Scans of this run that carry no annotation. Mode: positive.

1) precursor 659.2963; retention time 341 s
337.1033;0.15 / 338.1058;0.04 / 345.1793;1.00 / 346.1851;0.20.

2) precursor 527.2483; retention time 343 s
105.0295;0.09 / 133.0853;0.30 / 177.0557;0.12 / 177.0930;0.10 / 203.1792;0.09 / 407.1991;0.12 / 449.2083;0.10 / 511.3897;0.15 / 525.2721;0.10 / 527.2480;1.00.

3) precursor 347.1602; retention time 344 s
119.0468;0.09 / 149.0496;0.07 / 177.0338;0.07 / 235.0329;0.11 / 262.1070;0.07 / 291.0859;0.15 / 307.1017;0.06 / 313.0181;0.07 / 345.1781;0.15 / 347.1618;1.00.

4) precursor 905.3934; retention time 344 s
151.0149;0.12 / 211.0430;0.10 / 213.0661;0.10 / 348.1815;0.09 / 605.3054;0.09 / 665.2835;0.09 / 845.3690;0.18 / 847.3698;0.10 / 886.4070;0.10 / 905.3894;1.00.

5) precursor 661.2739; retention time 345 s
235.0328;0.10 / 291.0974;0.11 / 337.1071;0.30 / 338.1061;0.06 / 345.1803;0.15 / 346.1894;0.08 / 347.1605;1.00 / 348.1670;0.14 / 349.1629;0.05 / 365.1363;0.07.

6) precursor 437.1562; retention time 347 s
125.0947;0.12 / 133.0938;0.14 / 203.1868;0.12 / 236.1300;0.16 / 289.1742;0.14 / 327.1326;0.14 / 337.1064;0.14 / 426.9934;0.14 / 435.2753;0.23 / 437.1544;1.00.

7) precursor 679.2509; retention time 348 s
335.1919;0.05 / 337.1044;1.00 / 337.1960;0.04 / 338.1068;0.20 / 365.1365;0.65 / 366.1396;0.13 / 677.3326;0.05.

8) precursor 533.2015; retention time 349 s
105.0323;0.16 / 163.0746;0.18 / 179.0016;0.03 / 197.0142;0.04 / 362.1278;1.00 / 363.1289;0.08 / 503.1370;0.21 / 504.1419;0.08.

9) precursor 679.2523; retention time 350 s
337.1045;1.00 / 338.1089;0.21 / 365.1364;0.57 / 366.1382;0.14 / 676.4000;0.03.

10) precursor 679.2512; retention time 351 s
337.1054;1.00 / 338.1070;0.19 / 365.1356;0.58 / 366.1410;0.13 / 676.3947;0.04 / 676.9066;0.03.

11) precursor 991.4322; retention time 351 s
173.1267;0.08 / 235.1516;0.10 / 365.1351;0.11 / 429.2549;0.10 / 631.2881;0.10 / 654.2054;0.09 / 871.3868;0.08 / 931.4076;0.10 / 932.4080;0.10 / 991.4263;1.00.

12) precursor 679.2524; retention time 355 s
335.2207;0.05 / 337.1041;0.45 / 338.1091;0.14 / 365.1354;1.00 / 366.1399;0.26.

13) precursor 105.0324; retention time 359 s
77.0371;0.11 / 95.0473;0.11 / 105.0329;1.00.

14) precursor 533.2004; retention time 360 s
105.0325;0.09 / 163.0752;0.20 / 197.0117;0.04 / 215.0218;0.04 / 301.1104;0.04 / 362.1274;1.00 / 363.1314;0.10 / 399.1103;0.08 / 503.1380;0.16 / 504.1398;0.06.

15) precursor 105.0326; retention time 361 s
77.0375;0.12 / 95.0482;0.12 / 105.0330;1.00.

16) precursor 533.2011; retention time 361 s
105.0331;0.09 / 163.0759;0.15 / 197.0127;0.04 / 215.0237;0.04 / 301.1087;0.04 / 362.1283;1.00 / 363.1314;0.12 / 399.1115;0.07 / 503.1376;0.16 / 521.1474;0.04.

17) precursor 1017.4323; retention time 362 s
365.1350;0.10 / 553.2501;0.08 / 675.2875;1.00 / 676.2924;0.37 / 677.2914;0.15 / 1013.6060;0.15 / 1014.1116;0.31 / 1014.6069;0.19 / 1015.1144;0.08 / 1017.4208;0.07.

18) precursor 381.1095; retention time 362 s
112.9437;0.07 / 159.1158;0.12 / 200.1584;0.09 / 204.1172;0.07 / 237.1654;0.08 / 261.2212;0.10 / 313.2455;0.08 / 337.2101;0.12 / 363.3024;0.07 / 381.1064;1.00.

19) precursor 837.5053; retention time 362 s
89.0581;0.12 / 133.0850;0.16 / 177.1085;0.07 / 221.1345;0.06 / 247.2029;0.06 / 833.5577;0.05 / 834.4877;0.08 / 835.0165;0.27 / 835.5249;0.51 / 837.5005;1.00.

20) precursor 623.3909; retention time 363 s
85.0993;0.06 / 89.0591;0.14 / 133.0857;0.24 / 177.1117;0.17 / 188.1038;0.07 / 210.1171;0.07 / 247.2055;0.06 / 291.2308;0.06 / 365.1356;1.00 / 366.1385;0.22.

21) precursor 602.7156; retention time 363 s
85.0995;0.25 / 89.0585;0.80 / 102.0665;0.19 / 124.0800;0.29 / 133.0856;1.00 / 146.0944;0.19 / 177.1117;0.74 / 199.1246;0.22 / 221.1369;0.30 / 365.1351;0.39.

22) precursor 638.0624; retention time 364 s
89.0585;0.94 / 121.0640;0.49 / 133.0855;0.99 / 166.0899;0.40 / 177.1127;0.73 / 221.1388;0.37 / 291.2334;0.47 / 407.2040;0.36 / 632.0467;0.29 / 638.0595;1.00.

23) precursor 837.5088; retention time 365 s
89.0586;0.11 / 133.0844;0.12 / 177.1138;0.07 / 247.2055;0.04 / 291.2305;0.03 / 451.2306;0.03 / 794.4421;0.03 / 835.0250;0.39 / 835.5263;0.38 / 837.5025;1.00.

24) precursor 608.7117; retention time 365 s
85.1001;0.25 / 89.0580;0.74 / 133.0850;1.00 / 177.1116;0.51 / 188.1032;0.31 / 221.1389;0.21 / 232.1293;0.20 / 291.2309;0.21 / 607.0508;0.20 / 608.7048;0.65.

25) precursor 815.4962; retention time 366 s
89.0593;0.07 / 133.0853;0.12 / 177.1121;0.09 / 221.1391;0.05 / 247.2051;0.04 / 291.2328;0.06 / 812.4847;0.05 / 813.0114;0.57 / 813.5133;0.50 / 815.4910;1.00.

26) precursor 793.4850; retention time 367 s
89.0582;0.09 / 133.0858;0.14 / 177.1122;0.07 / 221.1390;0.03 / 247.2071;0.04 / 291.2302;0.06 / 790.4705;0.04 / 790.9993;0.40 / 791.5009;0.36 / 793.4771;1.00.

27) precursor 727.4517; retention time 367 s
89.0584;0.26 / 133.0853;0.40 / 177.1118;0.29 / 199.1254;0.12 / 221.1375;0.21 / 243.1527;0.13 / 265.1649;0.13 / 291.2318;0.13 / 724.9583;1.00 / 725.4585;0.80.

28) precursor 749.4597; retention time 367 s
89.0584;0.12 / 133.0845;0.14 / 177.1114;0.09 / 221.1381;0.04 / 247.2069;0.06 / 291.2320;0.06 / 746.4385;0.03 / 746.9713;0.44 / 747.4741;0.32 / 749.4501;1.00.

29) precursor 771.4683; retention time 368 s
89.0585;0.09 / 133.0855;0.12 / 177.1113;0.08 / 221.1396;0.04 / 247.2067;0.05 / 291.2322;0.04 / 760.4767;0.04 / 768.9838;0.42 / 769.4857;0.34 / 771.4625;1.00.

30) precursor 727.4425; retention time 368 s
89.0586;0.10 / 133.0852;0.13 / 177.1126;0.06 / 221.1378;0.05 / 247.2060;0.05 / 291.2297;0.05 / 716.4448;0.04 / 724.9583;0.38 / 725.4603;0.31 / 727.4362;1.00.

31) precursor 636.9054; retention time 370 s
89.0586;0.42 / 133.0854;0.47 / 177.1118;0.33 / 221.1388;0.16 / 247.2063;0.24 / 291.2333;0.19 / 628.3924;0.18 / 628.8925;0.13 / 634.4323;0.15 / 636.9056;1.00.

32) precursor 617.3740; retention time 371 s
89.0585;0.10 / 133.0853;0.13 / 177.1118;0.10 / 221.1394;0.06 / 606.3803;0.06 / 606.8838;0.04 / 614.3622;0.05 / 614.8929;0.28 / 615.3947;0.20 / 617.3715;1.00.

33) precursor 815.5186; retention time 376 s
89.0613;0.02 / 247.2079;0.01 / 292.2347;0.01 / 729.4127;0.02 / 811.5708;0.03 / 812.5476;0.02 / 813.0098;0.02 / 813.5114;0.03 / 813.5568;0.01 / 815.5142;1.00.

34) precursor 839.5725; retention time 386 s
85.0986;0.01 / 133.0830;0.01 / 177.1118;0.01 / 835.6208;0.04 / 836.6252;0.02 / 837.5543;0.04 / 837.6365;0.01 / 839.5716;1.00.

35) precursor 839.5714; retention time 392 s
89.0595;0.01 / 133.0849;0.01 / 835.6159;0.04 / 836.6192;0.02 / 837.6266;0.01 / 839.5721;1.00.

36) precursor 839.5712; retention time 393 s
89.0585;0.01 / 133.0872;0.01 / 177.1128;0.01 / 501.2570;0.01 / 835.6200;0.04 / 836.6201;0.03 / 837.6310;0.01 / 839.5717;1.00.

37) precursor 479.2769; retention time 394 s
136.9992;0.53 / 191.0106;0.23 / 200.9943;0.13 / 219.0050;1.00 / 237.0155;0.14 / 349.1410;0.38 / 405.2044;0.22 / 423.2140;0.20 / 465.3801;0.30 / 479.2772;0.65.

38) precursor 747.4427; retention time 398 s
179.0687;0.03 / 315.0965;0.04 / 389.1707;0.06 / 445.2333;1.00 / 446.2379;0.22.

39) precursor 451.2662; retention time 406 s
89.0578;0.02 / 133.0984;0.02 / 207.1721;0.02 / 395.2056;0.02 / 431.3136;0.02 / 435.3272;0.03 / 435.3759;0.02 / 449.2469;0.04 / 449.3265;0.02 / 451.2661;1.00.

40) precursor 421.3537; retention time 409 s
85.0986;0.06 / 89.0584;0.50 / 133.0848;0.49 / 151.0958;0.07 / 177.1115;0.18 / 183.2072;0.14 / 239.1484;1.00 / 240.1576;0.13 / 377.3285;0.06 / 421.3507;0.62.

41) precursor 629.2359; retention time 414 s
133.0846;0.07 / 177.1115;0.04 / 189.0126;0.03 / 261.1111;0.16 / 325.1945;0.18 / 409.1294;0.20 / 415.2555;0.04 / 507.2045;0.08 / 611.4716;0.08 / 629.2360;1.00.

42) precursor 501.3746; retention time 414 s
498.2778;0.02 / 499.3764;0.57 / 501.3766;1.00.

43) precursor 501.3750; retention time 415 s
117.0903;0.01 / 133.0865;0.01 / 295.6783;0.01 / 485.3055;0.01 / 485.3593;0.01 / 498.3580;0.02 / 499.2353;0.01 / 499.2912;0.02 / 499.3756;0.23 / 501.3754;1.00.

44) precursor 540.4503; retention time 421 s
89.0577;0.25 / 117.0892;0.16 / 133.0845;0.39 / 177.1122;0.14 / 233.1785;0.14 / 244.1718;0.12 / 327.1970;0.18 / 523.4209;0.62 / 524.4240;0.25 / 540.4515;1.00.

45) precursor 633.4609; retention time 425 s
133.0837;0.02 / 202.1356;0.02 / 261.1198;0.01 / 263.2371;0.02 / 615.4360;0.02 / 630.4238;0.02 / 630.4865;0.02 / 631.4265;0.04 / 631.4935;0.02 / 633.4550;1.00.

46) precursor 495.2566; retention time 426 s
89.0583;0.09 / 97.1029;0.05 / 99.1105;0.04 / 283.1728;0.07 / 327.0702;0.05 / 383.1299;0.05 / 439.1925;0.13 / 479.3937;0.08 / 493.3504;0.08 / 495.2559;1.00.

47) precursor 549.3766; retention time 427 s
93.0679;0.04 / 107.0856;0.04 / 163.0753;0.08 / 337.1078;0.05 / 373.2858;0.04 / 546.4058;0.52 / 547.2285;0.04 / 547.3513;0.17 / 547.4084;0.22 / 549.3732;1.00.

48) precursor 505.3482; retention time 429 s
101.0594;0.05 / 293.2495;0.02 / 316.2060;0.02 / 321.2484;0.02 / 457.2719;0.02 / 502.3817;0.26 / 503.2940;0.04 / 503.3311;0.05 / 503.3803;0.11 / 505.3521;1.00.

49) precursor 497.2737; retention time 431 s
177.1107;0.03 / 283.1782;0.05 / 385.1453;0.03 / 441.2087;0.14 / 479.3832;0.03 / 494.5638;0.05 / 495.2567;0.33 / 495.3354;0.04 / 495.5775;0.05 / 497.2721;1.00.

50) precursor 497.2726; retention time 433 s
315.1858;0.05 / 365.1973;0.17 / 385.1516;0.10 / 393.1872;0.07 / 441.2124;0.16 / 494.5668;0.08 / 495.2554;0.53 / 495.3383;0.06 / 495.5739;0.10 / 497.2766;1.00.

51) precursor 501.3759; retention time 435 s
107.0836;0.02 / 282.7744;0.02 / 307.2643;0.03 / 315.1823;0.02 / 333.2796;0.03 / 498.2805;0.06 / 498.3624;0.04 / 499.3015;0.03 / 499.3762;0.45 / 501.3750;1.00.

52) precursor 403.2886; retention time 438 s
90.0575;0.07 / 163.0772;0.17 / 171.1365;1.00 / 172.1457;0.20 / 194.9661;0.08 / 195.1295;0.07 / 251.2934;0.08 / 384.3677;0.07 / 401.3445;0.09 / 401.3938;0.12.

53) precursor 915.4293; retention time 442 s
179.0677;0.04 / 259.0370;0.05 / 315.0976;0.11 / 545.2427;0.04 / 601.2363;0.03 / 601.3122;1.00 / 602.3147;0.27 / 603.3174;0.07.

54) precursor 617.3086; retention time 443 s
81.0664;0.07 / 125.0009;0.11 / 135.1133;0.07 / 159.1190;0.07 / 401.2828;0.09 / 561.2271;0.15 / 614.3949;0.07 / 614.4402;0.14 / 615.4461;0.13 / 617.3021;1.00.

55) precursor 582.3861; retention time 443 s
180.9889;0.50 / 216.9901;0.23 / 234.9995;0.44 / 244.9817;0.16 / 262.9950;1.00 / 263.9970;0.14 / 449.1927;0.29 / 505.2522;0.18 / 579.3275;0.39 / 580.3297;0.17.

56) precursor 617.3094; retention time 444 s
317.1700;0.17 / 401.2961;0.15 / 481.2470;0.19 / 561.2380;0.15 / 599.4338;0.11 / 613.4247;0.11 / 613.9216;0.12 / 614.4206;0.43 / 615.4155;0.19 / 617.3037;1.00.

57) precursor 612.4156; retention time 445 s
81.0303;0.05 / 117.0914;0.14 / 157.0989;0.05 / 175.1290;0.07 / 180.9879;0.07 / 186.1208;0.08 / 595.3312;0.07 / 609.3476;0.06 / 609.4007;0.08 / 612.4157;1.00.

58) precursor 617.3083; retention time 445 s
179.0668;0.12 / 259.0337;0.11 / 269.1345;0.10 / 315.0985;0.20 / 515.2355;0.09 / 561.2622;0.05 / 613.9160;0.08 / 614.4106;0.13 / 615.4466;0.06 / 617.3036;1.00.

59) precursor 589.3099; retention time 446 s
108.0837;0.14 / 117.0899;0.66 / 171.0303;0.14 / 175.1328;0.45 / 233.0863;0.14 / 233.1778;0.18 / 379.2097;0.16 / 586.3699;0.12 / 587.4429;0.12 / 589.3085;1.00.

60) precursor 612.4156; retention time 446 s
87.0407;0.05 / 117.0878;0.08 / 175.1317;0.05 / 179.0717;0.06 / 196.9930;0.04 / 259.0349;0.04 / 447.2931;0.04 / 595.3232;0.05 / 610.4456;0.05 / 612.4142;1.00.

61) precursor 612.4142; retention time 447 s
186.1229;0.07 / 215.1456;0.15 / 244.1648;0.06 / 417.2386;0.05 / 595.3314;0.09 / 608.8625;0.05 / 609.3303;0.11 / 609.9252;0.06 / 610.3898;0.05 / 612.4136;1.00.

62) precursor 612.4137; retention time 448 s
186.1217;0.08 / 215.1416;0.07 / 315.0913;0.06 / 417.2431;0.06 / 595.3223;0.10 / 609.3300;0.15 / 609.4692;0.06 / 610.3416;0.07 / 610.4136;0.12 / 612.4172;1.00.

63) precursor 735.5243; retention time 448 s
117.0931;0.06 / 337.1046;0.06 / 409.2541;0.05 / 421.2242;0.05 / 556.4581;0.06 / 732.4155;0.05 / 733.4485;0.06 / 733.4922;0.08 / 733.5357;0.07 / 735.5228;1.00.

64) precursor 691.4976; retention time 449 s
124.9969;0.03 / 202.0440;0.03 / 293.2218;0.03 / 337.1080;0.03 / 685.4467;0.05 / 689.0876;0.03 / 689.3652;0.12 / 689.4366;0.05 / 689.4804;0.05 / 691.4996;1.00.

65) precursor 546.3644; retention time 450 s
169.0507;0.19 / 177.0546;0.58 / 179.0722;0.21 / 223.0608;0.59 / 251.0556;0.87 / 325.1259;0.31 / 337.1075;0.19 / 381.1883;1.00 / 382.1913;0.21 / 455.2570;0.34.

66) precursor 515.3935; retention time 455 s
85.0994;0.03 / 239.2394;0.06 / 257.2496;0.03 / 271.2168;0.02 / 477.3346;0.03 / 495.3138;0.02 / 499.1870;0.02 / 512.3402;0.03 / 513.3585;0.20 / 515.3912;1.00.

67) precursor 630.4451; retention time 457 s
117.0913;1.00 / 175.1318;0.28 / 186.1230;0.54 / 215.1459;0.26 / 233.1738;0.44 / 244.1642;0.30 / 619.3983;0.21 / 619.8935;0.22 / 621.4108;0.24 / 627.4362;0.21.

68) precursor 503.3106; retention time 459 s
125.0955;0.05 / 245.1353;0.07 / 309.2808;0.08 / 313.2694;0.10 / 373.1730;0.20 / 374.1759;0.04 / 429.2340;0.24 / 483.3672;0.11 / 501.2889;0.05 / 503.3104;1.00.

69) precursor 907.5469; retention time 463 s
133.0862;0.04 / 323.1495;0.04 / 445.2470;0.04 / 481.3767;0.04 / 483.3778;0.07 / 547.2647;0.05 / 903.5484;0.05 / 903.6241;0.06 / 905.6126;0.07 / 907.5494;1.00.

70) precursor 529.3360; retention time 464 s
149.0640;0.18 / 195.0683;0.35 / 223.0650;0.30 / 251.0531;1.00 / 269.0656;0.50 / 325.1256;0.71 / 353.1992;0.20 / 526.3812;0.24 / 527.3948;0.18 / 529.3395;0.27.

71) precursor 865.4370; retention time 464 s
217.1081;0.05 / 389.2308;0.05 / 551.2706;0.06 / 551.3196;1.00 / 552.3281;0.26 / 553.3298;0.14 / 847.5905;0.06 / 861.5789;0.05 / 863.5245;0.95 / 863.5976;0.28.

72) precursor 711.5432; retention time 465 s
195.1478;0.22 / 261.1327;0.15 / 365.1409;0.24 / 366.1402;0.14 / 445.3066;0.16 / 446.3209;0.15 / 708.3882;0.18 / 708.4939;0.24 / 709.4630;0.90 / 711.5405;1.00.

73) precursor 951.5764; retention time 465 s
157.1003;0.04 / 483.3804;0.07 / 486.3277;0.05 / 489.3447;0.06 / 533.3693;0.04 / 551.3116;0.05 / 947.6164;0.04 / 948.5569;0.06 / 948.6154;0.05 / 951.5798;1.00.

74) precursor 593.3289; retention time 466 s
81.0280;0.05 / 101.0582;0.06 / 310.3128;0.14 / 537.2733;0.09 / 582.8758;0.05 / 590.4095;0.05 / 590.9001;0.07 / 591.3351;0.06 / 591.3935;0.13 / 593.3273;1.00.

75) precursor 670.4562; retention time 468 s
117.0875;0.08 / 175.1330;0.09 / 186.1235;0.08 / 273.1911;0.06 / 365.1369;0.16 / 667.5034;0.36 / 667.9731;0.09 / 668.4942;0.19 / 668.5099;0.18 / 670.4581;1.00.

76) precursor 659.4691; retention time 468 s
81.0310;0.28 / 117.0901;1.00 / 118.0933;0.15 / 175.1302;0.27 / 186.1236;0.42 / 215.1493;0.42 / 233.1763;0.48 / 244.1651;0.24 / 264.1805;0.16 / 389.2465;0.18.

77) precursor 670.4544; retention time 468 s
117.0908;0.21 / 175.1353;0.06 / 215.1447;0.06 / 365.1375;0.07 / 366.1450;0.06 / 667.5197;0.19 / 667.9807;0.08 / 668.4818;0.14 / 668.5184;0.10 / 670.4558;1.00.

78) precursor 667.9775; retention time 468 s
117.0911;0.28 / 186.1252;0.33 / 215.1450;0.34 / 233.1776;0.22 / 244.1675;0.27 / 365.1363;0.49 / 389.2552;0.31 / 665.4408;1.00 / 666.4385;0.27 / 667.9816;0.47.

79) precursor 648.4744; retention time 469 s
115.0742;0.07 / 117.0901;0.34 / 157.1197;0.05 / 175.1339;0.31 / 204.1559;0.09 / 233.1738;0.11 / 291.2084;0.10 / 337.1032;1.00 / 338.1040;0.13 / 645.4771;0.10.

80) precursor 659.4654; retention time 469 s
101.0953;0.22 / 117.0889;1.00 / 175.1331;0.27 / 186.1197;0.30 / 215.1454;0.56 / 233.1747;0.39 / 291.2167;0.20 / 447.2909;0.29 / 656.5397;0.26 / 657.4871;0.21.

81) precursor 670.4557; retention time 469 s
117.0898;0.13 / 215.1481;0.04 / 244.1659;0.06 / 325.1998;0.04 / 365.1401;0.04 / 447.2917;0.04 / 667.5129;0.08 / 667.9868;0.06 / 668.4756;0.07 / 670.4586;1.00.

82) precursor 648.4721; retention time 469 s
108.0856;0.09 / 117.0894;0.35 / 137.1067;0.12 / 175.1326;0.39 / 204.1546;0.25 / 233.1737;0.36 / 291.2228;0.18 / 337.0672;0.15 / 337.1059;1.00 / 338.1062;0.17.

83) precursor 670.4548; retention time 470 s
117.0912;0.07 / 175.1308;0.07 / 186.1228;0.08 / 215.1449;0.05 / 244.1677;0.06 / 365.1395;0.06 / 667.5197;0.09 / 667.9730;0.09 / 668.4919;0.09 / 670.4580;1.00.

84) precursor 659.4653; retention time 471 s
117.0894;1.00 / 175.1340;0.81 / 186.1256;0.50 / 215.1442;0.34 / 233.1767;0.27 / 244.1644;0.37 / 389.2535;0.33 / 505.3425;0.30 / 563.3774;0.34 / 621.4172;0.22.

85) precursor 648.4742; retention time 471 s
99.0792;0.12 / 108.0849;0.14 / 117.0909;0.43 / 137.1076;0.24 / 175.1339;0.34 / 204.1529;0.18 / 233.1772;0.21 / 262.1983;0.15 / 291.2206;0.19 / 337.1045;1.00.

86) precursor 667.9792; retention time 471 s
117.0896;0.60 / 175.1305;0.33 / 233.1807;0.39 / 244.1647;0.40 / 273.1900;0.68 / 357.2609;0.47 / 665.4337;1.00 / 665.4891;0.41 / 666.4371;0.46 / 667.9775;0.48.

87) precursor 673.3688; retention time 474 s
407.2046;0.21 / 408.2102;0.06 / 617.3077;0.06 / 669.4652;0.06 / 669.9536;0.15 / 670.3862;0.08 / 670.4583;1.00 / 670.9614;0.80 / 671.4603;0.42 / 673.3650;0.53.

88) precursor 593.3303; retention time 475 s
120.0353;0.07 / 127.0584;0.07 / 310.2356;0.08 / 310.3067;0.25 / 311.3063;0.11 / 519.2555;0.09 / 537.2610;0.18 / 590.4059;0.10 / 591.4094;0.19 / 593.3282;1.00.

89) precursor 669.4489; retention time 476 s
115.0749;0.10 / 117.0889;0.17 / 175.1313;0.12 / 186.1262;0.09 / 357.2509;0.08 / 365.1383;0.23 / 407.2001;0.30 / 666.4410;0.26 / 667.4739;0.10 / 669.4525;1.00.

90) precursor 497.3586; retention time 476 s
135.0787;0.06 / 381.2761;0.29 / 382.2905;0.09 / 423.2939;0.06 / 439.3150;0.08 / 494.5623;0.78 / 495.3490;0.12 / 495.3969;0.08 / 495.5661;0.58 / 497.3652;1.00.

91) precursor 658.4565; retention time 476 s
115.0739;1.00 / 117.0888;0.49 / 156.0953;0.34 / 173.1147;0.23 / 185.1157;0.60 / 243.1595;0.29 / 387.2462;0.22 / 619.4058;0.25 / 655.4745;0.43 / 658.4482;0.21.

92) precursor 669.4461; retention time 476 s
185.1192;0.08 / 243.1585;0.09 / 301.2051;0.08 / 325.1999;0.15 / 365.1331;0.11 / 407.1978;0.10 / 617.3115;0.08 / 666.4390;0.17 / 667.4517;0.19 / 669.4506;1.00.

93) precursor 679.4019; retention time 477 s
163.0837;0.06 / 204.1564;0.11 / 233.1682;0.06 / 337.1040;0.27 / 365.1368;1.00 / 366.1398;0.27 / 507.3669;0.06 / 676.4510;0.09 / 677.3849;0.10 / 679.4097;0.77.

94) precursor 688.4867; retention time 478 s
117.0911;1.00 / 175.1324;0.48 / 186.1266;0.50 / 215.1455;0.53 / 244.1707;0.49 / 479.2604;0.97 / 480.2607;0.26 / 497.2665;0.29 / 685.4794;0.66 / 688.4777;0.48.

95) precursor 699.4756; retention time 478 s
117.0917;0.20 / 175.1325;0.06 / 273.1781;0.05 / 403.2332;0.05 / 459.3248;0.10 / 540.4688;0.11 / 696.4586;0.05 / 696.9987;0.13 / 697.5084;0.11 / 699.4781;1.00.

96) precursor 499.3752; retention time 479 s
191.0991;0.02 / 193.1192;0.02 / 313.1264;0.02 / 456.1841;0.02 / 459.2278;0.02 / 459.3214;0.21 / 460.3333;0.06 / 496.5761;0.03 / 497.3620;0.08 / 499.3761;1.00.

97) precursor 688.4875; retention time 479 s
81.0298;0.35 / 117.0893;1.00 / 175.1338;0.39 / 186.1262;0.30 / 215.1472;0.62 / 233.1794;0.26 / 302.2081;0.27 / 447.2971;0.29 / 479.2639;0.43 / 633.2906;0.26.

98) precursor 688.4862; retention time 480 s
117.0907;0.80 / 175.1299;0.77 / 186.1254;0.59 / 215.1445;1.00 / 244.1646;0.44 / 273.1854;0.31 / 479.2570;0.38 / 505.3380;0.30 / 685.4819;0.52 / 688.4846;0.45.

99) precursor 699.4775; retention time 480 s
117.0895;0.13 / 175.1327;0.10 / 215.1407;0.04 / 233.1722;0.04 / 273.1913;0.05 / 389.2538;0.05 / 688.4922;0.03 / 696.9940;0.13 / 697.5098;0.09 / 699.4785;1.00.

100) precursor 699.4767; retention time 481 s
117.0908;0.06 / 186.1249;0.06 / 215.1419;0.06 / 244.1547;0.03 / 273.1931;0.04 / 302.2122;0.04 / 688.4904;0.03 / 697.0011;0.11 / 697.5023;0.11 / 699.4799;1.00.

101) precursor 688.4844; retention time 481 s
99.0806;0.25 / 117.0899;1.00 / 175.1325;0.79 / 186.1232;0.67 / 215.1439;0.47 / 233.1720;0.51 / 244.1668;0.62 / 273.1886;0.38 / 497.2811;0.24 / 679.4649;0.30.

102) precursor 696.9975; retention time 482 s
117.0904;0.66 / 175.1329;0.42 / 186.1243;0.26 / 215.1465;0.82 / 244.1679;0.38 / 273.1833;0.32 / 371.2343;0.27 / 563.3779;0.30 / 688.9932;0.26 / 697.0038;1.00.

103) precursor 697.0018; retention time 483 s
99.0771;0.34 / 117.0902;0.56 / 186.1238;0.40 / 215.1443;0.43 / 244.1670;0.38 / 311.2971;0.36 / 331.2239;0.49 / 447.2943;0.34 / 688.9763;0.40 / 697.0013;1.00.

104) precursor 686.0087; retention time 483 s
87.0430;0.22 / 117.0901;1.00 / 175.1299;0.38 / 186.1245;0.63 / 215.1443;0.36 / 233.1753;0.28 / 244.1671;0.29 / 273.1869;0.30 / 389.2481;0.24 / 447.2928;0.26.

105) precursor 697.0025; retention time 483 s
117.0892;0.72 / 175.1318;0.38 / 215.1461;0.56 / 233.1741;0.57 / 244.1659;0.41 / 311.2949;0.45 / 331.2283;0.38 / 563.3771;0.45 / 688.9888;0.36 / 696.9983;1.00.

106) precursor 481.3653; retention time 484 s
98.1046;0.03 / 224.7589;0.03 / 234.1105;0.03 / 255.1132;0.03 / 303.1901;0.03 / 365.1440;0.03 / 460.3612;0.03 / 479.2565;0.03 / 479.3465;0.09 / 481.3629;1.00.

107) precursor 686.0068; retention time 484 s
101.0965;0.22 / 117.0896;1.00 / 175.1320;0.63 / 186.1243;0.77 / 215.1443;0.50 / 233.1752;0.29 / 244.1657;0.29 / 273.1872;0.46 / 447.2920;0.34 / 505.3292;0.25.

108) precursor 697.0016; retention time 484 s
99.0789;0.37 / 117.0896;0.95 / 186.1238;0.41 / 302.2070;0.38 / 331.2273;0.53 / 389.2573;0.55 / 447.3049;0.32 / 621.4134;0.48 / 688.9920;0.44 / 697.0110;1.00.

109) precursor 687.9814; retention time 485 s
115.0742;0.75 / 117.0900;1.00 / 157.1044;0.46 / 175.1349;0.70 / 186.1226;0.66 / 215.1456;0.93 / 233.1755;0.43 / 244.1633;0.59 / 505.3400;0.40 / 686.4664;0.41.

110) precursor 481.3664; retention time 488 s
151.1211;0.02 / 157.1037;0.02 / 173.1325;0.02 / 228.1172;0.02 / 257.1442;0.02 / 311.2946;0.02 / 335.0437;0.02 / 393.3185;0.02 / 479.3716;0.04 / 481.3640;1.00.

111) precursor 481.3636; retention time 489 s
81.0731;0.02 / 89.0590;0.03 / 125.0611;0.02 / 199.1412;0.03 / 228.2742;0.03 / 385.2427;0.02 / 393.3095;0.03 / 394.6877;0.02 / 479.3540;0.04 / 481.3633;1.00.

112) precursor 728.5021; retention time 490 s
117.0917;0.10 / 175.1330;0.07 / 233.1745;0.05 / 291.2171;0.05 / 717.5303;0.05 / 724.6133;0.06 / 725.4771;0.08 / 726.0190;0.11 / 726.5182;0.08 / 728.5012;1.00.

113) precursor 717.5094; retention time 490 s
81.0311;0.24 / 99.0782;0.19 / 117.0895;1.00 / 175.1327;0.64 / 215.1464;0.37 / 233.1743;0.26 / 273.1859;0.15 / 505.3429;0.17 / 715.5252;0.36 / 717.5123;0.23.

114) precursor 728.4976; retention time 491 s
117.0902;0.09 / 175.1298;0.06 / 215.1403;0.04 / 244.1642;0.04 / 331.2312;0.06 / 725.4208;0.04 / 725.4669;0.06 / 726.0164;0.14 / 726.5227;0.12 / 728.4999;1.00.

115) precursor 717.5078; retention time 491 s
117.0894;1.00 / 166.0921;0.23 / 175.1335;0.90 / 186.1234;0.88 / 215.1448;0.53 / 233.1734;0.53 / 244.1648;0.37 / 273.1825;0.28 / 291.2175;0.40 / 679.4648;0.26.

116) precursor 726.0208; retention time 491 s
117.0891;0.45 / 175.1339;0.64 / 233.1731;0.51 / 302.2064;0.48 / 621.3271;0.53 / 723.3900;1.00 / 723.6060;0.74 / 724.3985;0.48 / 724.4639;0.95 / 726.0211;0.85.

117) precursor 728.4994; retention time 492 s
81.0308;0.04 / 117.0887;0.05 / 175.1310;0.04 / 186.1227;0.05 / 244.1649;0.05 / 718.0084;0.04 / 724.9763;0.04 / 726.0206;0.15 / 726.5219;0.10 / 728.5009;1.00.

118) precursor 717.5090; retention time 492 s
99.0790;0.42 / 101.0945;0.41 / 117.0898;1.00 / 175.1320;0.93 / 186.1241;0.59 / 215.1472;0.70 / 233.1761;0.50 / 244.1658;0.75 / 273.1865;0.38 / 389.2526;0.46.

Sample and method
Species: Homo sapiens
MS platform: maXis
Sample: material: feces
Data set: Danone fermentation study
